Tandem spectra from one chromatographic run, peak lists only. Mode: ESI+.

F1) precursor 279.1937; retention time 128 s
- MODERATE, 5 to 30%: 72.079	119.081	135.946	146.012	146.855	150.058	152.954	158.923	185.918	194.903	200.002	202.985	213.923	218.940	245.891	251.231	254.910	256.129	257.046	277.154	277.209
- MAJOR, over 30%: 279.192

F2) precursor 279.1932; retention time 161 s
- MODERATE, 5 to 30%: 98.892	120.935	128.022	134.946	137.100	144.120	161.906	167.917	179.137	190.047	199.102	199.999	203.059	203.102	213.924	216.910	217.952	234.022	240.923	252.909	254.946	257.031	259.966	263.883	264.902	268.924	277.148
- MAJOR, over 30%: 279.193

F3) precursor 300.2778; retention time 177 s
- MINOR, up to 5%: 97.954	103.084	113.063	169.986	171.125	173.065	194.062	209.146	209.188	218.869	220.110	221.101	233.924	238.107	238.980	239.076	239.134	239.239	243.059	253.213	257.247	258.057	258.264	260.990	263.735	271.109	280.222	283.180	291.767
- MODERATE, 5 to 30%: 140.143
- MAJOR, over 30%: 300.278

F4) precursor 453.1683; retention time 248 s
- MINOR, up to 5%: 159.117	170.953	185.026	195.065	239.892	240.207	244.868	277.143	301.177	310.898	313.173	321.234	348.162	348.865	351.188	355.873	369.997	370.395	375.079	379.413	387.876	404.854	414.976	417.949	439.092	441.117	450.277
- MODERATE, 5 to 30%: 303.906	373.173
- MAJOR, over 30%: 453.167

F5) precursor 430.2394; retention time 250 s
- MODERATE, 5 to 30%: 119.083	132.983	151.074	165.089	189.060	220.938	227.948	229.164	272.885	301.167	316.071	319.225	334.368	336.880	345.242	347.995	350.893	353.916	355.190	356.884	360.813	363.141	363.881	363.908	372.885	384.867	385.117	389.143	392.113	393.857	393.908	401.860	413.890	419.045	428.188
- MAJOR, over 30%: 430.237

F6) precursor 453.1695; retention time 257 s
- MINOR, up to 5%: 142.082	277.929	316.999	404.182	423.829	441.167
- MAJOR, over 30%: 453.166

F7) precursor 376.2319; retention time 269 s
- MODERATE, 5 to 30%: 99.025	115.059	123.080	128.067	131.083	135.119	148.114	152.051	152.182	153.060	156.046	156.076	178.066	184.188	201.059	205.075	211.078	217.197	220.935	226.949	235.187	237.144	245.087	248.158	262.711	263.146	288.175	326.199	326.898	331.684	336.957	341.190	344.197	357.283	358.221
- MAJOR, over 30%: 376.232

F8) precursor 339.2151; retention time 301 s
- MINOR, up to 5%: 264.891	337.267
- MODERATE, 5 to 30%: 102.006	140.068	176.896	179.102	182.160	185.059	195.107	197.076	198.084	216.061	230.933	240.957	263.127	278.025	278.898	280.863	291.173	292.898	293.234	299.098	307.999	313.162	321.166	321.194	336.223	337.077	337.102	337.199
- MAJOR, over 30%: 339.214

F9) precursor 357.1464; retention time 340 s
- MODERATE, 5 to 30%: 111.026	130.098	131.083	166.065	195.062	220.937	229.077	231.114	234.906	236.002	253.115	259.203	265.087	275.109	277.037	277.173	280.263	281.187	319.140	339.259	340.312	354.279	354.370	355.179	355.249
- MAJOR, over 30%: 129.058	194.090	279.187	287.155	288.914	308.898	333.084	350.256	355.279	357.149

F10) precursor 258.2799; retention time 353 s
- MODERATE, 5 to 30%: 96.084	105.951	107.087	109.063	109.101	123.113	127.148	145.128	147.120	165.161	170.020	171.123	179.961	181.111	188.978	189.166	189.978	198.909	204.910	207.173	208.176	219.096	220.049	220.220	221.143	224.903	232.927	233.079	234.938	235.065	236.947	241.161	241.285	256.266	256.297
- MAJOR, over 30%: 258.279

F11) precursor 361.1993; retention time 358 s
- MINOR, up to 5%: 118.123	133.981	137.055	143.085	167.087	183.117	239.152	261.157	275.171	276.199	279.197	281.169	284.899	286.305	303.274	342.264	352.210
- MODERATE, 5 to 30%: 91.059	137.039	158.969	160.876	179.086	199.116	210.102	226.947	234.902	243.139	263.130	268.044	289.141	295.238	302.044	316.889	340.925	359.217
- MAJOR, over 30%: 361.198

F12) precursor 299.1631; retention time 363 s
- MINOR, up to 5%: 152.954	169.064	219.040	236.981	251.206	259.135	261.145	265.923	276.153	296.991
- MODERATE, 5 to 30%: 181.143	217.097	219.108	220.936	221.222	232.924	237.892	238.946	239.235	247.087	253.150	257.250	258.280	260.924	275.161	279.171	280.882	297.186
- MAJOR, over 30%: 299.162

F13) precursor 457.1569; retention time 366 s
- MODERATE, 5 to 30%: 100.999	174.083	180.006	238.178	250.176	269.016	274.881	312.912	316.344	336.285	349.192	353.227	359.213	372.224	378.223	378.262	389.139	404.882	438.283	455.287	457.151
- MAJOR, over 30%: 188.105	235.127	236.131	300.266	336.224	352.229	377.241	455.351

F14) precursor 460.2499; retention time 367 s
- MINOR, up to 5%: 130.043	148.069	149.067	174.090	214.915	227.074	242.975	246.934	258.895	268.171	280.899	285.192	293.115	295.289	305.136	314.950	319.189	336.226	349.002	352.238	358.222	359.234	369.082	372.086	377.218	378.231	391.175	406.204	411.111	412.106	413.112	442.154	454.052	457.155
- MODERATE, 5 to 30%: 235.129
- MAJOR, over 30%: 460.248

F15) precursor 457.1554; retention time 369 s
- MODERATE, 5 to 30%: 98.055	109.102	119.081	140.958	215.759	236.134	237.151	249.157	267.793	271.014	291.193	293.179	297.129	320.866	326.926	339.141	359.185	359.218	360.224	371.172	375.213	377.016	377.232	378.215	379.315	388.993	394.218	409.855	411.126	415.264	417.034	432.858	454.302	455.113	457.155
- MAJOR, over 30%: 235.130

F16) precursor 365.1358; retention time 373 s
- MINOR, up to 5%: 363.187
- MODERATE, 5 to 30%: 158.966	178.097	181.159	187.152	211.066	215.112	215.990	226.947	233.185	247.135	271.073	286.326	289.138	297.191	304.891	305.201	306.890	317.886	321.394	323.152	330.029	339.226	349.352	362.239	362.289	363.147	363.217	363.249	363.282	363.327
- MAJOR, over 30%: 365.134

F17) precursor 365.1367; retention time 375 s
- MINOR, up to 5%: 140.153	165.081	177.123	199.035	214.918	243.115	254.145	269.208	281.135	319.897	324.244	327.146	329.086	345.212	345.264	350.263	363.133	363.218
- MODERATE, 5 to 30%: 158.964	163.113	173.135	181.164	226.953	244.025	286.322	292.019	343.148	349.288	363.244
- MAJOR, over 30%: 365.137

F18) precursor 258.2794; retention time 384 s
- MINOR, up to 5%: 108.088	135.110	161.135	170.004	187.076	189.165	207.175	216.928	220.004	228.107	236.981
- MODERATE, 5 to 30%: 103.075	109.067	109.111	109.998	129.069	137.095	162.983	163.149	165.161	179.958	212.166	219.099	234.930	236.103	236.945	240.259	243.105	256.130	256.264
- MAJOR, over 30%: 256.297	258.279

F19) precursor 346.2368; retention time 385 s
- MINOR, up to 5%: 105.070	133.095	135.051	147.043	157.085	170.953	189.099	212.906	220.959	234.025	235.111	243.891	245.077	249.110	256.011	262.181	284.943	292.297	310.877	317.878	326.862	336.883	343.742	344.106
- MODERATE, 5 to 30%: 344.222
- MAJOR, over 30%: 346.236

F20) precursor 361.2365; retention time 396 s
- MINOR, up to 5%: 104.935	158.961	187.149	189.874	226.948	235.064	236.078	250.149	251.130	252.903	259.882	261.151	263.161	275.918	283.138	287.350	291.318	295.176	300.676	301.138	301.986	311.389	312.894	314.978	316.892	317.974	320.901	322.965	328.230	330.300	336.164	359.219
- MAJOR, over 30%: 361.235

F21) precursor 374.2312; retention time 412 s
- MINOR, up to 5%: 108.080	124.116	139.135	149.133	154.081	162.063	165.107	176.070	194.079	194.186	203.916	213.113	219.164	221.154	243.137	265.177	278.181	281.089	291.145	297.252	309.037	319.822	326.179	330.854	331.154	332.053	338.266	346.886	349.128	357.068	371.236	372.154	372.222
- MODERATE, 5 to 30%: 181.046	220.935
- MAJOR, over 30%: 374.230

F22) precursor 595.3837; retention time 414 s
- MINOR, up to 5%: 90.976	167.072	214.125	241.124	246.106	257.137	279.194	301.143	314.146	323.220	332.191	381.198	385.250	392.858	398.019	416.267	418.511	435.284	449.182	468.879	483.214	509.169	510.311	515.061	521.281	527.201	531.928	547.151	580.278	591.391	592.433	593.298	593.766	593.799
- MAJOR, over 30%: 595.381

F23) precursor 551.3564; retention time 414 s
- MODERATE, 5 to 30%: 195.978	216.936	222.901	228.126	253.103	276.924	326.830	336.248	344.207	366.441	371.158	465.253	466.276	503.272	548.303	548.521
- MAJOR, over 30%: 551.356

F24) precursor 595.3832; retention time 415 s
- MINOR, up to 5%: 135.066	158.965	171.061	175.949	197.077	199.102	218.104	226.954	248.215	257.185	259.116	288.928	298.255	332.108	339.933	353.209	370.399	397.047	404.718	416.766	420.186	441.159	457.830	460.799	511.809	520.599	523.792	526.141	534.344	548.781	552.831	554.540	558.282	581.506	593.411
- MAJOR, over 30%: 595.383

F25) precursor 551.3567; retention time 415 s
- MODERATE, 5 to 30%: 131.085	148.068	155.066	156.073	176.885	195.123	199.085	200.100	222.904	258.149	259.106	288.923	302.858	310.116	367.249	385.867	392.842	398.873	422.850	465.245	471.296	484.465	543.006	548.306	549.304	549.354
- MAJOR, over 30%: 551.358

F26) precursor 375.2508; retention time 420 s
- MODERATE, 5 to 30%: 106.951	129.069	132.983	179.073	193.066	222.117	248.846	263.136	263.162	275.016	279.155	333.153	335.201	354.376	359.219	373.169	373.202	373.231
- MAJOR, over 30%: 375.250

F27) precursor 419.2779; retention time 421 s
- MINOR, up to 5%: 211.055	219.107	234.125	259.100	274.834	284.873	293.135	350.028	353.276	359.226	370.866	383.961	386.716	388.032	396.008
- MODERATE, 5 to 30%: 333.167
- MAJOR, over 30%: 419.277

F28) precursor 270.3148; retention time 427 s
- MINOR, up to 5%: 140.965	186.945	202.039	229.103	246.855
- MODERATE, 5 to 30%: 126.130	135.077	138.096	158.962	179.144	193.088	200.075	202.073	210.107	214.003	222.158	227.107	237.180	243.192	268.298
- MAJOR, over 30%: 270.315

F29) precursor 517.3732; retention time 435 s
- MODERATE, 5 to 30%: 173.099	181.079	215.125	220.105	242.929	249.157	273.128	294.083	313.190	323.213	333.876	337.234	356.850	376.831	383.256	404.854	415.134	452.209	470.855	483.288	498.332	500.765	515.096	515.297
- MAJOR, over 30%: 517.370

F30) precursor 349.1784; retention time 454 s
- MODERATE, 5 to 30%: 107.964	124.051	139.981	145.094	184.217	195.131	200.887	212.999	221.118	223.156	235.132	236.135	237.135	251.156	252.957	255.171	261.901	262.148	265.184	270.228	270.310	271.204	271.330	272.112	291.233	302.882	304.259	305.213	322.183	330.112	337.373	346.237	347.159	347.223	347.258
- MAJOR, over 30%: 349.179

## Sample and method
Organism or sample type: Cyanobacteria
Mass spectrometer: maXis
Study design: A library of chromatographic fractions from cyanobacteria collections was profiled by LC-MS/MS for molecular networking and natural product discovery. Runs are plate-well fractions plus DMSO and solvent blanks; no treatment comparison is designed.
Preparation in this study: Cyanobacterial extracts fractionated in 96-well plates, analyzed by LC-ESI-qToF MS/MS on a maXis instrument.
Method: LC-ESI-qToF MS/MS, maXis
Title: Cyanobacteria
MassIVE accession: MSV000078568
